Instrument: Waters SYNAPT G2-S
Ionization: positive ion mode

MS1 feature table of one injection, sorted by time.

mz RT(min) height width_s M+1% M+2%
407.205 2.81 2.0e3 17 - -
293.170 2.81 8.6e2 45 - -
339.176 2.89 9.2e2 52 - -
371.164 2.95 2.3e3 20 - -
389.115 2.95 1.0e3 45 - -
453.169 2.95 7.1e2 65 - -
273.112 3.00 2.0e3 20 - -
233.153 3.00 1.8e3 12 - -
469.165 3.00 1.8e3 29 - -
323.154 3.00 1.7e3 28 - -
467.148 3.00 1.5e3 15 - -
407.128 3.00 1.2e3 44 - -
306.135 3.00 9.5e2 33 - -
365.118 3.08 2.3e3 45 - -
151.038 3.08 2.1e3 17 - -
243.119 3.08 1.9e3 37 - -
559.138 3.08 1.8e3 33 - -
523.137 3.08 9.8e2 32 - -
313.160 3.08 9.1e2 17 - -
217.031 3.08 5.5e2 32 - -
465.167 3.14 2.3e3 17 - -
409.143 3.14 2.1e3 17 - -
485.134 3.14 1.3e3 45 - -
201.126 3.14 1.3e3 12 - -
129.069 3.14 1.2e3 40 - -
128.061 3.14 1.2e3 17 - -
219.136 3.14 1.1e3 24 - -
223.063 3.14 9.3e2 49 - -
165.054 3.14 7.9e2 48 - -
117.069 3.14 7.1e2 85 - -
173.095 3.14 6.3e2 37 - -
327.121 3.22 2.4e3 28 - -
295.186 3.22 1.7e3 60 - -
287.144 3.22 1.7e3 28 - -
261.108 3.22 1.6e3 28 - -
159.080 3.22 1.3e3 13 - -
203.069 3.22 9.8e2 69 - -
316.153 3.22 6.7e2 37 - -
273.166 3.28 2.4e3 17 - -
386.150 3.28 1.4e3 37 - -
